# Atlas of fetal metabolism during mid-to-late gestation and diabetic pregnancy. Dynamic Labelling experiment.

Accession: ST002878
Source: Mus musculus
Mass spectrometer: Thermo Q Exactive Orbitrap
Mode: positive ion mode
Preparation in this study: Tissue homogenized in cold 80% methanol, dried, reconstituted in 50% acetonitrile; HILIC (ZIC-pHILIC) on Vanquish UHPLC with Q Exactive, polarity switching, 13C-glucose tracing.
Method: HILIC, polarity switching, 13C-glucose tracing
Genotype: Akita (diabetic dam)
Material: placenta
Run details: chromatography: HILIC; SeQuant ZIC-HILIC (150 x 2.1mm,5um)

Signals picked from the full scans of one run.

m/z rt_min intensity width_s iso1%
268.162 14.43 5.5e3 20 -
140.107 14.43 4.4e3 398 -
426.839 14.43 4.4e3 103 -
172.169 14.43 3.4e3 33 -
383.875 14.43 3.3e3 76 -
199.096 14.43 3.3e3 186 -
112.117 14.43 3.2e3 130 -
130.122 14.43 3.2e3 43 -
174.112 14.43 3.1e3 20 -
215.138 14.48 1.1e4 30 -
265.111 14.48 8.0e3 40 -
131.118 14.48 6.7e3 33 -
444.845 14.48 4.1e3 250 -
332.184 14.48 4.0e3 290 -
129.127 14.48 3.9e3 80 -
186.185 14.48 3.0e3 70 -
89.108 14.48 2.9e3 103 -
255.231 14.48 2.8e3 30 -
144.113 14.54 7.2e4 23 7
257.179 14.54 6.6e4 27 -
233.149 14.54 4.2e4 27 17
190.131 14.54 3.5e4 23 -
172.108 14.54 2.0e4 20 -
234.133 14.54 1.9e4 30 -
198.112 14.54 1.2e4 40 -
254.169 14.54 1.1e4 23 -
211.116 14.54 1.0e4 23 -
112.076 14.54 9.8e3 136 -
400.221 14.54 9.4e3 27 -
122.071 14.54 8.4e3 40 -
239.169 14.54 7.9e3 23 -
119.085 14.54 7.3e3 100 -
126.102 14.54 7.2e3 27 -
256.176 14.54 6.5e3 23 -
273.141 14.54 4.4e3 20 -
216.122 14.54 3.9e3 20 -
206.066 14.54 3.3e3 66 -
161.050 14.54 2.9e3 26 -
515.985 14.54 2.7e3 63 -
322.865 14.54 2.6e3 70 -
120.023 14.59 6.5e4 132 -
218.936 14.59 7.5e3 215 -
129.957 14.59 4.0e3 80 -
213.123 14.59 3.8e3 176 -
300.200 14.59 3.7e3 36 -
338.868 14.59 3.5e3 76 -
634.829 14.59 3.4e3 56 -
271.226 14.59 3.3e3 100 -
167.143 14.59 3.3e3 83 -
181.158 14.59 3.3e3 40 -
382.845 14.59 3.2e3 63 -
198.123 14.59 2.9e3 76 -
264.158 14.59 2.8e3 23 -
207.174 14.59 2.7e3 27 -
396.915 14.65 1.2e4 248 -
212.108 14.65 9.2e3 66 -
153.065 14.65 5.0e3 313 -
212.127 14.65 4.2e3 130 -
250.999 14.65 4.1e3 60 -
166.086 14.65 3.7e3 96 -
380.872 14.65 3.3e3 86 -
152.107 14.65 2.8e3 149 -
212.080 14.70 7.8e3 53 -
278.914 14.70 2.6e3 40 -
202.107 14.70 2.6e3 20 -
113.109 14.76 4.9e3 208 -
401.245 14.76 3.5e3 33 -
192.122 14.81 1.0e4 30 -
362.021 14.81 3.2e3 77 -
168.101 14.81 2.5e3 36 -
199.132 14.87 3.4e3 40 -
158.096 14.87 2.6e3 40 -
187.096 15.03 2.3e3 26 -
246.921 15.09 2.8e3 26 -
544.804 15.14 3.6e3 146 -
241.215 15.14 3.3e3 36 -
317.933 15.14 3.2e3 43 -
155.081 15.14 3.2e3 26 -
124.087 15.14 2.7e3 36 -
231.133 15.14 2.4e3 23 -
369.022 15.26 3.4e3 123 -
212.111 15.31 4.9e3 13 -
179.106 15.31 2.9e3 50 -
123.964 15.31 2.5e3 27 -
244.944 15.36 2.4e3 40 -
315.079 15.36 2.3e3 13 -
194.138 15.48 3.6e3 17 -
255.231 15.48 3.1e3 57 -
120.023 15.53 8.7e4 56 -
316.187 15.53 6.8e3 330 -
252.143 15.53 3.5e3 30 -
585.988 15.53 2.6e3 33 -
356.890 15.59 3.0e3 50 -
177.127 15.64 3.4e3 74 -
98.984 15.64 3.3e3 33 -
168.101 15.64 3.1e3 20 -
150.091 15.64 2.2e3 20 -
132.076 15.70 5.3e4 13 -
204.122 15.70 2.6e4 13 -
212.081 15.70 9.5e3 54 -
160.901 15.70 6.3e3 34 -
146.117 15.70 5.2e3 116 -
209.153 15.70 3.8e3 232 -
141.102 15.70 3.2e3 70 -
432.278 15.70 2.6e3 17 -
124.087 15.70 2.4e3 20 -
279.100 15.75 3.0e3 37 -
421.171 15.81 4.9e3 402 -
110.105 15.81 3.2e3 156 -
212.084 15.87 2.3e4 143 -
391.959 15.87 4.3e3 264 -
303.213 15.87 3.4e3 43 -
440.836 15.87 3.1e3 60 -
300.200 15.87 2.8e3 30 -
498.848 15.87 2.8e3 20 -
151.075 15.92 4.1e3 202 -
468.852 15.98 3.5e3 135 -
151.086 15.98 3.4e3 204 -
108.044 16.03 3.6e3 176 -
166.086 16.03 2.9e3 20 -
215.102 16.09 2.9e3 23 -
658.786 16.09 2.9e3 26 -
537.163 16.09 2.8e3 43 -
542.813 16.15 6.4e3 525 -
620.789 16.15 4.2e3 192 -
262.143 16.15 3.7e3 90 -
450.008 16.15 2.5e3 36 -
177.102 16.20 2.5e4 67 -
238.179 16.20 4.3e3 366 -
271.226 16.20 3.7e3 40 -
353.933 16.20 3.3e3 33 -
213.148 16.20 2.7e3 59 -
83.086 16.26 4.4e3 230 -
612.815 16.26 4.1e3 67 -
212.061 16.26 3.4e3 17 -
212.075 16.26 3.3e3 27 -
264.158 16.26 2.4e3 16 -
81.045 16.31 3.5e3 123 -
85.076 16.31 3.3e3 100 -
85.065 16.31 3.2e3 120 -
200.128 16.31 3.1e3 99 -
478.875 16.31 2.8e3 30 -
184.919 16.31 2.7e3 23 -
278.914 16.31 2.5e3 23 -
209.068 16.37 1.5e4 453 -
212.127 16.37 4.2e3 29 -
354.209 16.37 3.3e3 33 -
182.117 16.37 2.6e3 33 -
167.143 16.37 2.5e3 36 -
144.605 16.42 4.7e3 16 -
158.096 16.42 2.5e3 43 -
168.101 16.48 3.7e3 98 -
454.813 16.48 3.3e3 20 -
223.168 16.48 3.3e3 205 -
130.122 16.48 3.0e3 36 -
223.980 16.48 2.6e3 40 -
377.933 16.53 2.6e3 23 -
87.044 16.58 3.1e3 139 -
159.076 16.58 3.0e3 56 -
252.143 16.58 2.9e3 36 -
143.070 16.64 3.5e3 30 -
191.164 16.64 3.1e3 69 -
338.893 16.64 3.0e3 16 -
240.170 16.69 3.9e3 287 -
253.179 16.69 3.7e3 204 -
166.086 16.69 3.0e3 23 -
206.066 16.69 2.7e3 46 -
255.096 16.75 1.1e4 39 -
218.186 16.75 4.0e3 59 -
303.902 16.75 3.4e3 62 -
290.917 16.75 2.9e3 26 -
434.868 16.75 2.7e3 26 -
313.982 16.80 3.6e3 166 -
212.114 16.86 3.5e3 26 -
440.836 16.86 3.3e3 30 -
98.984 16.86 3.2e3 65 -
124.058 16.86 3.0e3 23 -
176.091 16.86 2.8e3 36 -
96.089 16.86 2.6e3 20 -
438.839 16.97 1.9e4 552 -
112.076 16.97 8.0e3 59 -
329.954 16.97 3.4e3 49 -
663.964 16.97 3.1e3 132 -
478.874 16.97 3.1e3 20 -
146.925 16.97 3.0e3 52 -
129.127 16.97 2.8e3 56 -
152.070 17.02 3.5e3 194 -
124.097 17.02 3.1e3 20 -
340.880 17.02 3.0e3 33 -
249.184 17.02 2.7e3 23 -
388.252 17.13 3.7e3 263 -
99.081 17.13 3.5e3 89 -
167.143 17.13 3.1e3 26 -
110.105 17.13 3.0e3 69 -
455.908 17.13 3.0e3 52 -
151.050 17.13 2.8e3 43 -
155.081 17.18 3.6e3 138 -
236.081 17.18 3.1e3 33 -
676.797 17.24 3.5e3 20 -
344.226 17.29 4.1e3 277 -
